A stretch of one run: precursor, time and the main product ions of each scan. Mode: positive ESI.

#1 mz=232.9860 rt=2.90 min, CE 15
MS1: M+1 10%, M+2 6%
133.914, 100
105.070, 96
134.895, 91
132.904, 87
218.089, 82
158.071, 74
146.097, 73
182.092, 71
123.896, 68
224.191, 64
118.072, 63
110.896, 56
143.075, 54
148.913, 52
142.147, 51
210.223, 51
219.032, 51
190.846, 49
119.105, 46
138.015, 46
142.026, 46
145.102, 46

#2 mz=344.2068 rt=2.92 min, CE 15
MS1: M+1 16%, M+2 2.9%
169.088, 100
344.203, 73
149.024, 53
125.008, 51
239.131, 44
250.067, 43
158.062, 42
197.079, 38
269.915, 38
167.918, 36
273.081, 35
147.069, 35
165.092, 35
172.165, 34
244.974, 33
175.078, 33
218.945, 32
192.049, 31
223.063, 31
226.954, 31
109.104, 30
175.976, 30

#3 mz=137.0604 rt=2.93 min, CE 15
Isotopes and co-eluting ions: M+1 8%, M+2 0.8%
109.064, 100

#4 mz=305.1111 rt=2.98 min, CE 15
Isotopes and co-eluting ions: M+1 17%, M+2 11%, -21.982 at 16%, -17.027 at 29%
180.071, 100
224.058, 26
169.051, 16
163.008, 13
181.072, 12
224.065, 12
225.063, 11
198.078, 10
227.883, 10
245.097, 10
209.874, 10
121.035, 9
249.082, 9
191.983, 8
225.056, 8
146.096, 8
202.007, 7
268.061, 7
169.033, 7
242.069, 7
202.975, 6
258.110, 6

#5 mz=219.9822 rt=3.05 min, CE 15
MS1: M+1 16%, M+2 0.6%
179.089, 100
133.912, 92
118.974, 84
118.926, 82
164.105, 76
162.063, 71
205.088, 71
128.061, 69
110.979, 67
178.964, 67
195.982, 61
133.078, 59
176.050, 55
147.984, 53
192.102, 53
158.108, 51
160.049, 51
152.045, 47
201.092, 47
153.055, 45
178.085, 45
127.052, 45

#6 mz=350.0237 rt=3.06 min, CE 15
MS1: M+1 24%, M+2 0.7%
181.052, 100
217.990, 88
264.103, 86
133.101, 80
157.068, 77
266.856, 74
332.171, 71
163.038, 70
121.101, 67
195.889, 67
200.109, 67
221.837, 67
192.059, 60
332.182, 59
331.135, 58
191.034, 56
192.108, 56
217.162, 56
203.102, 54
263.141, 54
263.184, 54
267.946, 54

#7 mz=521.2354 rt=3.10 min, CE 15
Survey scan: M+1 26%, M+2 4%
521.234, 100
345.205, 81
199.023, 41
346.210, 17
199.018, 13
306.681, 9
161.063, 8
375.184, 8
349.098, 7
329.060, 7
419.111, 7
267.070, 6
505.594, 6
285.251, 6
310.362, 6
345.107, 6
334.973, 6
127.035, 5
211.963, 5
345.091, 5
395.328, 5
468.371, 5

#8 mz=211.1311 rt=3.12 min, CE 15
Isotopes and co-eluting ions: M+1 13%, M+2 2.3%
107.989, 100
184.094, 47
195.080, 40
169.903, 38
139.991, 34
148.081, 32
169.099, 30
173.061, 30
180.013, 30
167.072, 29
123.069, 26
172.118, 26
171.093, 25
183.083, 24
128.064, 23
152.003, 23
173.097, 22
153.070, 21
157.084, 21
103.947, 19
171.083, 19
101.942, 18

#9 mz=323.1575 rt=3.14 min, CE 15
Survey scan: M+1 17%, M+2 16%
323.160, 100
165.068, 95
101.039, 89
226.107, 89
212.042, 75
218.014, 75
230.133, 73
250.978, 71
209.873, 69
219.066, 67
193.069, 67
126.915, 64
229.053, 64
195.072, 62
120.974, 62
158.110, 62
224.108, 62
163.074, 60
206.081, 60
207.855, 60
262.968, 60
186.002, 56

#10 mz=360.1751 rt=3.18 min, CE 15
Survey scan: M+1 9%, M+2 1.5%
230.975, 100
206.874, 84
147.043, 77
184.990, 63
269.925, 57
346.103, 54
160.076, 51
309.054, 51
156.055, 49
146.057, 45
149.099, 45
198.977, 44
340.116, 44
303.804, 43
234.008, 41
119.087, 40
191.069, 40
174.969, 38
222.089, 38
320.034, 37
148.112, 35
169.075, 35

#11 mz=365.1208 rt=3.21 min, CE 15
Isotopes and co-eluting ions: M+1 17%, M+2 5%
182.003, 100
223.123, 98
109.066, 90
140.987, 90
205.082, 90
191.103, 90
323.052, 86
191.108, 82
180.097, 76
129.070, 66
184.022, 66
235.032, 64
173.998, 62
306.795, 62
145.105, 62
307.136, 60
325.144, 60
192.100, 59
201.054, 58
281.109, 58
192.990, 56
206.012, 56

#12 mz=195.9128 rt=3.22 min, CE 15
143.085, 100
141.070, 74
139.056, 37
182.073, 32
130.063, 30
151.062, 29
123.079, 27
169.062, 27
181.961, 24
153.057, 21
135.907, 20
167.069, 20
144.088, 20
155.073, 19
165.070, 19
178.081, 17
168.057, 16
121.030, 16
121.076, 14
151.051, 14
154.071, 14
181.061, 13

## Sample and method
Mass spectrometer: Waters SYNAPT G2-S
